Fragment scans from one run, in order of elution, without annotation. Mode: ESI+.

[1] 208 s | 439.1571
#Ion m/z  Int.
103.0400  51
120.0805  72
127.0394  59
145.0496  56
163.0408  45
230.1398  60
287.0554  33
437.2349  999
439.1542  118

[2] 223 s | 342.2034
#Ion m/z  Int.
72.0836  78
84.0448  45
86.0980  199
91.0561  48
119.0487  176
120.0529  48
132.1028  77
135.0453  148
138.0943  47
145.0311  136
147.0450  999
163.0403  666
164.0437  42
183.1115  144
185.1661  84
192.1016  112

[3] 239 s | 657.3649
#Ion m/z  Int.
120.0840  43
147.0447  298
148.0466  48
328.1203  66
344.1808  65
657.3638  999

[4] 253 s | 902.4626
#Ion m/z  Int.
141.1007  38
169.0996  104
264.1706  33
270.1118  157
282.1811  56
341.1837  118
351.2061  50
369.1758  185
369.2137  148
370.1863  43
456.2145  75
534.2570  410
535.2561  133
621.2914  145
638.3145  66
737.3604  57
831.4166  38
902.4633  999

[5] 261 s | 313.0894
#Ion m/z  Int.
92.0485  48
108.0446  292
127.0506  44
149.0629  53
154.0618  90
155.0699  69
156.0123  382
156.0781  999
157.0149  54
157.0780  45
173.0596  97
218.0207  67
230.0776  33
245.1027  139
246.1054  32
311.0811  248

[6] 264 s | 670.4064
#Ion m/z  Int.
147.0433  199
187.0806  90
188.1662  103
205.0871  789
206.0883  116
262.1464  189
333.2183  310
334.2206  74
448.3133  62
449.3135  34
537.3026  156
538.2890  44
622.0277  314
623.0333  91
652.3964  39
653.3979  35
670.4060  999

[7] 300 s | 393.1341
#Ion m/z  Int.
119.0489  59
123.0459  451
124.0498  44
143.0486  79
145.0658  92
147.0465  339
161.0627  51
163.0404  51
165.0541  126
171.0463  221
171.0824  168
172.0517  58
177.0671  39
179.0686  62
207.0676  78
241.0860  999
242.0910  110

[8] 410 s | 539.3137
#Ion m/z  Int.
86.0975  70
104.1086  380
146.9831  156
184.0740  442
337.2065  32
337.2729  151
338.2794  35
473.1964  63
483.2504  999
484.2532  168
485.2559  30
502.3265  73
539.3129  52

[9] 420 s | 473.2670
#Ion m/z  Int.
120.9662  94
195.0043  261
313.2715  392
415.2221  181
433.1799  59
433.2326  999
434.2383  159
467.2081  55

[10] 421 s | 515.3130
#Ion m/z  Int.
86.0984  50
104.1084  420
146.9826  163
184.0740  32
313.2746  235
314.2778  44
459.2485  999
460.2531  159
478.3307  89
479.3327  34
485.7791  43
515.3125  62

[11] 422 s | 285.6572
#Ion m/z  Int.
104.1075  681
112.9917  366
118.9228  95
124.9996  214
131.0013  217
136.9343  301
139.0356  140
149.0123  150
154.9417  189
162.9480  185
172.9532  205
180.9557  325
184.0732  999
198.9711  214
210.9704  139
216.9819  206
228.9760  157
258.0432  95

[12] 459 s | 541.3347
#Ion m/z  Int.
86.0982  109
104.1084  712
146.9832  87
180.9593  50
184.0734  97
240.1007  50
341.3049  263
342.3108  53
343.6572  66
373.1963  77
477.2300  62
487.2791  999
506.2883  98
506.3604  256
507.3642  68
513.8098  121
514.3080  96
541.3348  342

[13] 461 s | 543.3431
#Ion m/z  Int.
104.1083  327
146.9802  201
184.0746  52
341.3068  230
487.2797  999
488.2830  175

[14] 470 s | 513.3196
#Ion m/z  Int.
98.9862  54
104.1078  117
125.0001  62
155.0096  85
184.0758  107
341.3044  999
342.3094  257
510.3860  75
511.4072  61

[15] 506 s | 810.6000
#Ion m/z  Int.
86.0992  82
124.9993  31
146.9819  581
164.9939  74
184.0740  999
185.0760  39
265.2600  42
365.1089  62
467.2578  59
605.5508  263
606.5521  74
627.5342  323
628.5295  140
629.5438  55
751.5244  350
752.5284  171
753.5278  73
810.5945  790

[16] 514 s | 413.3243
#Ion m/z  Int.
184.0758  72
321.2117  109
337.2072  102
339.2226  162
340.2215  46
341.2301  73
413.3231  999

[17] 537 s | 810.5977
#Ion m/z  Int.
86.0993  75
146.9829  662
184.0739  999
185.0793  61
504.3449  37
605.5501  213
606.5505  80
627.5333  354
628.5391  190
629.5400  44
751.5240  480
752.5306  214
753.5289  41
810.5975  813

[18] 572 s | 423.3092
#Ion m/z  Int.
145.0160  92
147.0111  57
158.9972  59
173.0012  45
174.9916  176
176.9969  51
189.0049  110
191.0051  58
199.0033  43
201.0231  44
203.0529  46
215.0583  54
313.2715  90
341.1986  56
359.2099  46
365.1029  50
377.2240  41
423.3093  999

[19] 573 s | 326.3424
#Ion m/z  Int.
102.0943  26
256.1862  16
256.2636  466
257.2675  79
324.3218  17
326.3417  999

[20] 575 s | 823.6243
#Ion m/z  Int.
184.0737  999
365.1080  121
423.3084  398
424.3209  139
767.5033  53
820.6024  112
821.5952  74

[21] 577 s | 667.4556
#Ion m/z  Int.
317.2127  46
373.2387  46
665.4422  28
667.4559  999

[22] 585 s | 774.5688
#Ion m/z  Int.
184.0744  999
185.0791  54
630.6183  36
633.5828  203
634.5888  123
756.5555  96
757.5618  34

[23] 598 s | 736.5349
#Ion m/z  Int.
184.0739  155
592.5697  83
593.5786  27
734.5316  22
736.5339  999

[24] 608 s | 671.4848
#Ion m/z  Int.
125.0023  33
184.0741  999
185.0748  34
365.1051  57
366.1071  31
375.2450  39
503.3745  51
671.4857  450

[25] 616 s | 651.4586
#Ion m/z  Int.
173.0937  56
184.0714  47
317.2116  118
335.2590  42
373.2333  79
409.3067  35
648.4444  40
648.4948  66
649.4987  182
651.4609  999

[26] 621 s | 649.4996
#Ion m/z  Int.
264.2673  40
335.2157  46
337.2343  75
365.1080  44
393.2650  81
647.4005  58
647.4855  740
649.5027  999

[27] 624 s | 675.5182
#Ion m/z  Int.
184.0739  581
185.0773  38
321.2370  23
337.2343  77
338.2413  30
339.2866  25
365.1084  55
393.2628  54
673.4059  26
673.5021  733
675.5168  999

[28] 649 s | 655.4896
#Ion m/z  Int.
263.2388  30
303.2301  55
313.2751  38
319.2252  50
337.2805  30
339.2836  35
341.3041  63
655.4906  999

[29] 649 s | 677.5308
#Ion m/z  Int.
184.0748  114
337.2341  44
395.2808  110
396.2715  82
674.4959  40
675.5199  176
677.5328  999

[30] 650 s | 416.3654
#Ion m/z  Int.
150.0668  189
151.0763  999
152.0807  129
164.0858  57
177.0924  127
191.1072  171
205.1226  39
416.3650  289

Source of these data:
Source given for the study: food fermentation metagenome
Mass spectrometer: maXis
This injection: extract: ethanol; material: complex; method: C18 RP-UHPLC, positive mode, maXis Impact; food item: belgium chocolate pudding
Title: GFOP - Food - Plate6 chocolate tea egg
